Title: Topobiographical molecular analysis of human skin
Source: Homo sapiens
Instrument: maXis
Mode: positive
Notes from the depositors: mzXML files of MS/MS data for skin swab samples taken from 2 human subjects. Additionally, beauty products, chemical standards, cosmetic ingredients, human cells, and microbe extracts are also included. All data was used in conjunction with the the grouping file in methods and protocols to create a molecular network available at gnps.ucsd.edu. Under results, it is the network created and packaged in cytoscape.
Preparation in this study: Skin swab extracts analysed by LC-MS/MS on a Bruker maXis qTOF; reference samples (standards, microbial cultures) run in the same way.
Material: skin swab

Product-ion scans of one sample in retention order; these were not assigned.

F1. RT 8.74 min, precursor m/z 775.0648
115.0757	105
115.1111	284
117.0900	239
173.1532	487
175.1318	140
231.1935	454
233.1749	228
270.2209	132
289.2366	170
298.7391	176
772.0804	600
772.5812	999
773.0849	532
775.0635	307

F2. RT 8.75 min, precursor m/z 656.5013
99.0786	46
115.0739	60
157.1210	98
215.1648	61
273.2027	46
290.7191	82
443.2923	48
582.3987	83
582.9025	55
647.9790	112
648.4846	97
648.9948	66
649.4807	46
656.4949	999

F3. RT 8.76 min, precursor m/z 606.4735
115.1116	130
117.0920	84
173.1553	70
234.1730	54
289.2318	47
298.7383	52
569.4290	49
597.9540	137
598.4533	150
598.9583	118
599.4618	78
600.4305	83
600.9294	88
606.4685	999

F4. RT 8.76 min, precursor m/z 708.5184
251.0441	134
271.2584	137
327.0788	250
328.0767	155
365.1365	295
383.1382	582
384.1452	165
439.2046	688
440.2074	207
495.2635	634
607.3896	149
663.4505	999
664.4554	356
665.4471	247

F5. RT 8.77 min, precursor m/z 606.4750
115.1108	48
117.0907	44
173.1524	104
174.1544	26
175.1312	31
231.1961	31
241.1997	26
269.7188	52
298.7397	29
597.9538	182
598.4567	118
598.9594	85
600.4293	44
606.4684	999

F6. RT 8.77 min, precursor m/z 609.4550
115.1131	67
173.1523	145
231.1926	142
233.1737	88
298.7412	90
597.9525	263
598.4551	180
598.9562	109
600.4323	144
600.9379	101
606.4673	999
606.9686	945
607.4706	575
609.4484	776

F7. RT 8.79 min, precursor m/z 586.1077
117.0887	119
173.1522	226
175.1293	153
214.1525	116
233.1751	125
298.7398	138
580.4294	146
580.7593	189
581.0921	233
582.4034	210
582.9041	999
583.4081	330
583.9118	155
584.4511	197

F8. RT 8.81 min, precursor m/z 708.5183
251.0478	114
307.1093	129
327.0763	468
365.1363	143
383.1398	836
384.1407	139
439.2021	999
440.2029	318
495.2662	375
496.2674	263
607.4030	161
663.4545	972
664.4550	624
708.5099	929

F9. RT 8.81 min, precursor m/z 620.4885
173.1518	144
175.1285	77
231.1934	76
233.1712	82
243.1743	58
298.7350	58
611.9710	71
612.4671	138
616.9328	113
617.4461	124
617.8038	97
617.9350	79
618.1356	134
620.4814	999

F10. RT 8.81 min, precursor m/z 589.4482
115.1121	544
117.0902	452
173.1525	999
175.1307	505
231.1942	308
232.1947	195
233.1735	481
291.2119	300
349.2599	255
581.0877	413
586.1001	210
586.4304	239
586.7678	334
587.7473	300

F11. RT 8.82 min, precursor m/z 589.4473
115.1113	559
117.0903	348
173.1528	999
174.1557	158
175.1321	573
231.1961	465
233.1733	471
291.2146	261
349.2571	188
581.0927	179
586.0989	218
586.4313	328
586.7695	237
587.7499	351

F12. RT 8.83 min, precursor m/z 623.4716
115.1089	79
173.1524	97
611.9714	139
612.4713	107
612.9741	91
617.4708	84
617.8057	93
619.9085	60
620.4169	100
620.4824	926
620.9141	51
620.9849	999
621.4869	656
623.4666	534

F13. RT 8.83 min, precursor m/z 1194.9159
117.0900	28
173.1541	38
231.1920	33
265.9710	31
317.1771	35
347.2885	41
1144.1099	33
1177.8743	45
1178.8759	22
1194.8998	999

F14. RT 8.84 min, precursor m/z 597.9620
115.1115	180
117.0901	157
173.1530	632
175.1312	99
231.1951	248
233.1742	168
243.1750	108
269.7184	302
272.1952	95
289.2358	125
298.7397	290
299.2412	107
327.7596	148
597.9554	999

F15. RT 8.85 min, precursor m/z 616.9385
115.1125	80
117.0896	42
173.1535	98
231.1937	40
233.1741	39
597.9515	46
608.4134	189
608.9261	94
609.4206	40
611.9711	162
612.4725	74
613.4269	85
613.9777	48
616.9336	999

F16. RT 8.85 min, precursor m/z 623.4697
115.1121	72
173.1530	68
597.9564	52
611.9694	97
612.4717	87
612.9729	79
619.1221	52
619.9089	64
620.4113	98
620.4858	943
620.9104	53
620.9861	999
621.4873	508
623.4634	587

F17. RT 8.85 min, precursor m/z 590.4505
115.1114	298
117.0907	290
173.1530	999
174.1543	70
175.1316	315
231.1944	251
232.1946	64
233.1737	417
261.2045	63
289.2367	74
291.2155	239
349.2581	171
407.2998	104
465.3434	89

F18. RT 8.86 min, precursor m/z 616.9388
115.1108	56
117.0901	29
173.1528	128
309.2017	30
347.2802	28
405.3222	27
597.9556	36
608.4228	135
608.9219	89
611.9711	142
612.4708	60
612.9800	34
613.4321	73
616.9319	999

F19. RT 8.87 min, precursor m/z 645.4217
272.2034	73
305.1242	70
611.0864	73
611.4246	656
611.9232	999
612.4280	208
612.9366	114
613.4330	70
625.9164	135
626.4203	70
642.4885	216
642.8308	101
643.4716	143
645.4267	94

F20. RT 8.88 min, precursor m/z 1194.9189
99.0799	12
115.1115	32
117.0897	36
173.1535	53
189.1468	12
231.1942	27
289.2378	17
348.2930	11
406.3315	12
541.3777	12
611.4211	17
612.3896	12
1178.9182	15
1194.9042	999

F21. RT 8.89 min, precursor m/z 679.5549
231.1951	117
327.0776	150
365.1303	111
383.1400	518
384.1395	124
439.2074	267
495.2678	91
611.4211	540
611.9294	374
612.4334	332
663.4478	459
664.4665	98
665.4583	101
679.5490	999

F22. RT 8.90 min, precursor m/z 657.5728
123.1166	93
233.1743	83
339.2881	999
340.2910	358
341.2982	85
357.2984	123
594.4044	95
603.5358	334
604.5376	231
611.4263	186
611.9244	110
612.4254	140
621.5499	123
625.9348	93

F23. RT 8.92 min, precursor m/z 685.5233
157.1236	73
609.3895	69
611.4247	315
611.9257	317
612.4242	119
612.9277	103
647.8703	89
676.9989	103
677.4937	65
679.4967	67
682.0046	69
682.9846	69
683.1705	99
685.5152	999

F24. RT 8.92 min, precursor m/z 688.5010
157.1226	161
175.1323	107
233.1765	149
611.4269	462
611.9264	268
612.4308	161
654.4402	104
677.5034	164
680.9734	116
685.5167	999
686.0167	430
686.4402	131
686.5175	277
688.4957	522

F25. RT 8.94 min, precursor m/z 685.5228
99.0815	86
157.1232	64
215.1640	56
233.1695	63
319.7506	76
611.4188	278
611.9222	176
612.4193	81
677.0021	90
677.5099	81
682.8348	69
682.9855	54
683.4940	122
685.5135	999

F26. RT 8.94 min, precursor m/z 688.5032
117.0908	81
157.1208	159
215.1634	93
233.1752	91
611.4249	238
611.9206	159
612.5048	87
677.5008	83
678.0031	89
685.4459	155
685.5150	624
686.0159	999
686.5163	361
688.4929	696

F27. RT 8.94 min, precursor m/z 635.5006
115.1105	793
175.1334	720
250.2010	456
299.2316	426
356.7727	397
395.3635	441
396.3621	426
598.4441	543
611.4171	558
625.4799	720
626.9683	999
627.4766	970
627.9755	764
629.4457	441

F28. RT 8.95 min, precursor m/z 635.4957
115.1102	134
117.0908	125
173.1510	96
289.2375	53
298.7415	56
347.2735	56
597.9493	61
598.4537	62
626.9728	199
627.4802	147
627.9810	94
628.4634	89
629.4430	102
635.4884	999

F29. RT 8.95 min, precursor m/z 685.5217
157.1197	177
158.1239	77
173.1489	102
272.1989	79
611.4210	161
611.9226	146
677.0072	90
680.4713	70
681.5247	88
682.8365	70
682.9856	104
683.1674	88
683.4905	225
685.5164	999

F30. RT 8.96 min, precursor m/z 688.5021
117.0898	112
157.1213	154
175.1309	94
233.1719	112
319.7383	107
611.9218	120
677.4998	169
678.0042	94
680.4696	94
685.4285	162
685.5159	850
686.0165	983
686.5166	409
688.4940	999

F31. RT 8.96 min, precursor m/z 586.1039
115.1105	320
117.0908	363
173.1541	768
175.1325	327
231.1933	505
233.1747	284
291.2133	252
349.2543	348
579.7764	245
580.4236	320
580.7609	451
581.0919	409
584.4445	405
586.0977	999

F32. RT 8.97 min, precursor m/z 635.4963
115.1127	44
117.0903	33
173.1524	50
175.1322	22
231.1960	46
233.1752	21
269.7209	31
298.7373	26
626.9755	149
627.4758	118
627.9738	40
628.4754	21
629.9473	28
635.4877	999

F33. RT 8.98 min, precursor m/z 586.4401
117.0905	412
173.1529	503
231.1952	439
233.1744	275
578.7708	231
579.1111	261
579.4369	285
580.4263	386
580.7576	345
581.0941	292
582.4103	235
584.4431	409
584.7816	449
586.4366	999

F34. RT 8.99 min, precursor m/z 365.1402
90.9792	999
105.0371	791
141.1148	957
192.9452	874

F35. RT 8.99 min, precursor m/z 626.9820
115.1112	212
117.0900	216
173.1518	519
231.1952	258
269.7199	237
298.7402	242
327.7576	244
619.4490	210
623.4729	203
624.5410	195
624.7960	375
625.1291	514
625.4606	396
626.9761	999

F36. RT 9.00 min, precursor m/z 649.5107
117.0892	49
173.1552	68
231.1948	48
251.1783	39
337.1002	75
338.1033	43
640.9937	86
641.4892	55
645.9586	165
646.1374	43
646.4544	178
646.9567	145
647.4532	44
649.5030	999

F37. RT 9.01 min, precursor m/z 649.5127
115.1119	45
174.1560	42
337.1034	40
626.9728	50
637.4304	67
640.9878	78
641.4882	41
641.9910	74
645.9537	209
646.4555	100
646.9567	165
647.4606	62
647.9614	52
649.5047	999

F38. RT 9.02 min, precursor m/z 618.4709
115.1102	197
117.0897	543
173.1523	999
175.1320	339
231.1938	598
233.1721	384
289.2395	145
290.2237	228
291.2134	380
349.2607	304
523.3770	156
611.9636	190
612.4684	162
616.9363	239

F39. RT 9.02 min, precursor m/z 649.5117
115.1117	50
117.0902	38
173.1535	33
289.2350	24
337.1039	56
637.9375	23
640.9917	60
641.4914	38
641.9896	20
645.9521	143
646.4532	111
646.9539	55
647.4495	39
649.5037	999

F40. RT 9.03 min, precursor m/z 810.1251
115.1105	160
117.0896	149
173.1512	149
175.1308	157
231.1940	139
233.1748	131
234.1728	61
328.2480	49
627.0581	52
640.4392	70
801.6045	58
806.5997	52
807.9328	56
810.1169	999

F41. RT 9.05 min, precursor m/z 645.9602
115.1128	71
117.0900	40
173.1525	147
233.1714	32
637.4409	81
637.9440	83
640.9941	62
641.4975	65
641.9473	53
642.4513	107
642.9542	46
643.4532	29
643.4862	30
645.9531	999

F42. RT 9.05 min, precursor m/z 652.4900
115.1123	39
117.0894	32
173.1518	55
231.1930	32
627.4788	40
640.9888	59
641.4902	46
648.9327	98
649.4377	73
649.5051	940
649.9320	53
650.0073	999
650.5074	388
652.4819	434

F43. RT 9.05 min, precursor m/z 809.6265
115.1108	858
117.0902	688
173.1520	999
174.1390	302
175.1303	415
231.1920	377
232.1965	320
233.1719	481
289.2315	377
291.2177	358
369.2725	283
640.4354	716
640.9370	811
641.4469	415

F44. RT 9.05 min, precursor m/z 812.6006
115.1089	107
117.0900	75
173.1529	129
174.1523	99
231.1934	81
289.2350	66
640.4443	235
640.9496	116
641.4421	81
683.9415	66
809.6154	946
810.1148	999
810.6185	583
812.5931	499

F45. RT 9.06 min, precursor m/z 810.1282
115.0743	339
117.0905	356
173.1533	999
175.1339	461
233.1748	339
289.2443	287
429.2650	269
640.4457	938
640.9398	972
641.4480	321
641.4554	512
648.9326	330
801.1017	408
801.6023	374

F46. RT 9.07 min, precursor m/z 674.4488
173.1515	69
640.2859	77
640.4432	912
640.7791	72
640.9448	999
641.4487	322
641.9489	235
642.4520	74
655.4453	79
671.4476	79
671.5034	107
671.9920	95
672.5005	133
674.4493	258

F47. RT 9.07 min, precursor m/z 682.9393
300.2194	66
366.1440	79
598.3842	62
627.4669	71
640.4421	999
640.9480	758
641.4476	401
641.9496	145
656.4348	71
657.9097	79
677.1686	69
680.5018	84
681.0032	145
682.9335	431

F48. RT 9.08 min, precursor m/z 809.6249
115.1114	92
117.0911	86
173.1522	120
175.1322	47
231.1952	57
233.1685	126
234.1760	46
291.2197	45
640.4428	232
640.9438	180
641.4469	149
641.9484	48
725.4399	50
809.6140	999

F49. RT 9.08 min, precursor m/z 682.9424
115.1130	75
207.0138	60
365.1451	75
640.4420	999
640.9449	542
641.4475	171
641.9406	67
642.9788	108
648.4217	85
655.9359	85
657.9370	60
680.5167	69
681.4297	100
682.9335	355

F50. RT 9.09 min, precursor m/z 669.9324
175.1350	78
203.1037	75
231.1921	78
301.7165	85
627.9854	85
632.5124	78
637.9362	92
640.4442	999
640.9444	398
641.4473	153
641.9458	143
646.4134	85
662.9922	133
663.5039	78

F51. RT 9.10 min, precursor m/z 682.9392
173.1464	85
366.1430	90
640.4432	999
640.9446	633
641.4445	267
641.9481	237
648.4307	142
651.4426	75
655.9373	102
658.4145	95
679.4350	90
680.4993	75
681.0138	90
682.9327	384

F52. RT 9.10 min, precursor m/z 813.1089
115.1119	212
117.0905	151
173.1539	148
231.1938	65
250.2043	53
291.2180	73
640.4420	171
640.9479	158
641.4470	73
809.6124	953
809.7697	55
810.1171	999
810.6190	830
811.1194	289

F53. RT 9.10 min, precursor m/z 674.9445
307.1000	94
357.2929	68
627.0044	71
628.1199	68
640.4428	999
640.6386	77
640.9453	962
641.4443	360
654.9378	108
671.4929	180
672.0018	163
672.4971	154
673.0107	77
674.9462	103

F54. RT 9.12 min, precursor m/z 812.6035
115.1117	130
117.0916	113
173.1521	210
175.1316	66
231.1958	146
233.1741	72
289.2379	46
640.4368	120
640.9414	122
802.1086	54
809.6158	912
810.1164	999
810.6165	685
812.5964	752

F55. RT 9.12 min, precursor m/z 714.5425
157.1200	178
411.2740	119
640.4444	863
640.9420	402
641.4431	473
641.9518	122
670.9222	113
709.0019	108
711.4062	164
711.9095	130
711.9990	130
712.5098	175
712.9160	99
714.5357	999

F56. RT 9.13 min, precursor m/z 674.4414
268.2422	57
310.6990	57
365.1368	55
405.9267	50
582.4621	50
640.4447	999
640.9443	612
641.4522	272
641.9489	80
654.9417	122
670.9263	61
671.4216	67
671.9291	90
674.4340	101

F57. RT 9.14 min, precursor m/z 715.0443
115.0747	94
157.1217	148
269.7129	96
637.9569	86
640.4448	455
640.9453	202
641.4509	148
706.5149	84
712.0088	106
712.4222	155
712.5096	150
713.4741	94
713.5329	94
715.0375	999

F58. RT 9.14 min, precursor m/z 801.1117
115.1113	429
117.0903	336
173.1524	303
228.2013	181
231.1937	267
233.1756	224
269.7115	148
327.7581	142
365.7855	139
394.8121	142
640.4467	264
640.9476	139
798.6097	270
801.1028	999

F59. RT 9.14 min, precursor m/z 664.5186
115.1115	605
157.1237	507
233.1702	563
308.2473	619
626.9760	774
627.4799	563
656.4981	633
657.0031	549
657.1536	549
658.4746	774
660.9686	535
661.4758	647
661.8368	731
662.4948	999

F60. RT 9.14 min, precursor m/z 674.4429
281.2418	80
298.7505	85
365.1359	80
627.4768	75
640.4439	999
640.9471	583
641.4437	354
641.9496	123
670.9659	85
671.1925	75
671.4908	120
671.5037	93
671.9944	112
674.4337	80

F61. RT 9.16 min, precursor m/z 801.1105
115.1112	428
117.0904	453
159.1413	196
173.1527	750
227.2032	192
231.1939	505
233.1708	269
269.7202	265
270.7227	200
289.2351	204
298.7349	285
327.7575	228
640.4462	216
801.1032	999

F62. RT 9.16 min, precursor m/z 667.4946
115.1121	81
117.0906	87
173.1523	175
175.1304	68
199.1677	61
233.1732	98
655.9944	150
656.4949	95
657.0005	85
658.9818	58
664.5110	998
665.0133	999
665.5124	570
667.4886	710

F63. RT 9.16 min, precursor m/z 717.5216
115.0744	114
117.0931	103
157.1199	161
233.1779	129
640.4385	265
640.9422	209
641.4474	139
706.0144	124
714.5353	999
715.0408	701
715.2013	108
715.4803	119
715.5413	538
717.5151	573

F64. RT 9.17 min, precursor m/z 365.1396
129.9871	20
243.1004	28
296.9385	20
325.1685	20
363.2078	26
365.1346	999

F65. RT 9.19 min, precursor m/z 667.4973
115.1113	60
117.0901	66
173.1535	112
231.1935	45
233.1734	61
269.7163	63
655.9967	66
656.4996	93
656.9984	33
658.4748	38
664.5098	999
665.0123	961
665.5124	440
667.4891	738

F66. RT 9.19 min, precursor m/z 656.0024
115.1103	294
117.0904	206
173.1519	567
231.1934	297
233.1733	240
269.7191	403
270.2220	147
298.7386	275
327.7583	154
463.3625	130
652.4803	316
652.9892	171
653.4953	197
655.9946	999

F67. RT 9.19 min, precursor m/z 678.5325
115.1107	93
117.0910	89
173.1527	114
270.7321	62
337.1059	184
365.1350	324
551.3354	64
641.4489	89
671.0145	72
674.9754	171
675.4807	163
675.9756	165
676.4622	83
678.5281	999

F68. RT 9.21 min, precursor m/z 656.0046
115.1102	91
117.0900	89
173.1528	357
174.1566	100
231.1944	191
233.1739	121
243.1736	77
269.7167	111
289.2351	81
298.7385	164
301.2147	70
327.7587	189
356.7816	85
655.9959	999

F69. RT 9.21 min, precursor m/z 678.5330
115.1109	36
117.0875	41
173.1529	52
231.1909	43
337.1075	62
365.1329	134
366.1375	45
670.5085	39
674.9736	197
675.4763	115
675.9733	157
676.4800	57
676.9856	33
678.5239	999

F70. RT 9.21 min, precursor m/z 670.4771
173.1522	41
658.9729	51
666.9872	709
667.4897	999
667.9892	356
668.4908	127
670.4692	232

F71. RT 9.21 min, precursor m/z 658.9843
115.1110	297
117.0902	320
173.1526	802
231.1943	360
233.1738	246
243.1749	174
269.7189	385
270.2197	255
298.7394	167
327.7559	222
655.9950	782
656.4969	999
656.9974	538
658.9756	253

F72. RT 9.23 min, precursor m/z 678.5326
115.1097	43
117.0899	27
173.1534	65
231.1976	26
337.1029	36
365.1350	64
670.0162	41
671.0129	28
674.9724	110
675.4743	191
675.9755	149
676.4766	48
676.9761	36
678.5251	999

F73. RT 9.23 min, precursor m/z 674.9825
115.1112	94
117.0892	94
173.1537	84
174.1568	35
231.1956	54
312.7557	42
365.1356	77
655.9991	65
666.4594	63
670.5064	85
670.9671	138
671.4710	229
671.9754	66
674.9745	999

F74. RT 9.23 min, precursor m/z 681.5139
115.1107	50
117.0903	38
365.1322	66
655.9966	51
656.4927	52
670.0088	51
670.5126	56
671.0165	38
677.9531	100
678.4556	93
678.5245	999
679.0262	854
679.5267	416
681.5045	345

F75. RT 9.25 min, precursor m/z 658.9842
115.1109	368
117.0904	294
173.1525	980
231.1942	461
233.1745	209
269.7184	360
272.1957	174
289.2362	169
298.7389	246
327.7597	195
655.9966	999
656.4993	817
657.0003	389
658.9750	285

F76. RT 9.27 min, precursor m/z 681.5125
115.1111	50
117.0908	58
173.1512	58
231.1951	31
670.5133	42
677.9538	87
678.4570	60
678.5255	953
678.9612	51
679.0269	999
679.5291	389
681.5059	374

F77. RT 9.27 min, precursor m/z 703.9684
365.1346	90
669.4646	999
669.9684	827
670.4697	336
670.9694	184
671.9802	80
683.9510	95
684.4502	102
684.9507	87
700.5318	189
700.8687	90
701.0162	130
701.5264	107
703.9620	281

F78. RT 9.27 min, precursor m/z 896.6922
97.0997	202
115.1122	689
117.0900	253
173.1535	360
231.1906	272
232.1965	266
669.4698	576
669.9628	487
670.4726	329
812.0863	367
814.5679	999
815.0677	986
815.5679	367
816.0806	215

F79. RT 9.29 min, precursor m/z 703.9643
115.1103	207
173.1523	123
365.1396	145
655.9995	92
669.1894	114
669.4628	999
669.9664	786
670.4611	318
670.9673	173
683.9556	105
685.4678	111
686.4434	92
701.5356	142
703.9614	231

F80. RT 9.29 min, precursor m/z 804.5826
115.1114	320
117.0910	385
173.1519	944
175.1326	261
231.1943	535
233.1731	320
289.2357	191
298.7400	186
669.9694	223
801.1027	618
801.6013	999
802.1072	634
802.6102	300
804.5863	190

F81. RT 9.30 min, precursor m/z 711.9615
173.1507	59
269.7191	67
365.1395	81
387.7957	75
669.4664	999
669.9658	619
670.4715	280
670.9684	142
677.4449	71
677.9390	79
686.4244	75
686.9395	69
687.4330	77
711.9540	489

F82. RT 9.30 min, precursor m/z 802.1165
115.1103	230
117.0901	251
173.1520	999
175.1318	232
231.1944	528
233.1743	325
243.1759	214
289.2350	318
298.7392	242
327.7594	267
347.2761	200
385.7998	258
669.9670	256
802.1074	890

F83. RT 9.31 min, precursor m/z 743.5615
664.5160	190
666.9883	327
667.4950	190
667.9900	179
669.4651	859
669.9643	999
670.4685	330
670.9773	365
739.9267	213
741.0200	190
741.2125	353
741.4340	190
741.5366	323
743.5587	452

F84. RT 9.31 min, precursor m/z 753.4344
128.9510	38
661.4872	31
668.4955	62
669.4664	999
669.9664	870
670.4689	468
670.9698	149
671.4666	88
675.9668	32
677.4501	34
680.9493	42
711.9507	46
719.9487	32
751.5701	37

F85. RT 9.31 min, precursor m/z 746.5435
215.1701	104
664.5159	179
665.0109	145
666.9850	214
667.4890	225
667.9865	131
669.4659	999
669.9665	771
670.4688	308
670.9568	94
743.5546	313
744.0591	204
744.5643	372
746.5324	415

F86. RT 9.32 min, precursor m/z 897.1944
115.1103	53
117.0900	136
173.1535	190
174.1548	69
231.1925	59
669.4622	82
669.9673	141
670.4686	77
812.5965	82
813.0848	64
814.5664	224
815.0677	124
816.0790	81
897.1833	999

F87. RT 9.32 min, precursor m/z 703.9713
117.0903	147
185.1376	75
233.1805	87
365.1341	125
366.1359	80
669.4653	999
669.9643	992
670.4621	207
670.9628	140
671.4646	127
684.4548	87
700.8720	67
701.5322	115
703.9636	125

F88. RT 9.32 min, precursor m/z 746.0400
115.0730	197
157.1218	164
545.3646	152
666.9889	584
667.4861	645
667.9908	201
669.4655	999
669.9666	904
670.4672	477
670.9631	214
743.5569	736
744.0618	526
744.1971	193
746.0365	592

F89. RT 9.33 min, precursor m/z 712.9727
214.0201	82
307.7410	70
364.3149	79
400.2939	91
656.5079	79
669.4660	911
669.9678	999
670.4686	312
670.9635	73
671.4715	109
678.4635	82
680.4587	85
710.0196	88
710.8234	82

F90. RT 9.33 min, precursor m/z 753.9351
365.1275	41
669.4643	999
669.9677	675
670.4690	459
670.9728	126
671.4705	83
672.4624	44
677.4401	62
703.4464	60
712.4463	50
750.4135	44
750.5467	48
751.5528	52
751.6188	41

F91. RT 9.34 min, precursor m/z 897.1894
115.1110	95
117.0904	122
173.1511	273
231.1912	143
233.1744	54
669.4706	156
669.9592	73
812.0845	78
812.5939	74
814.5713	203
815.0686	170
815.5757	151
816.0696	93
897.1783	999
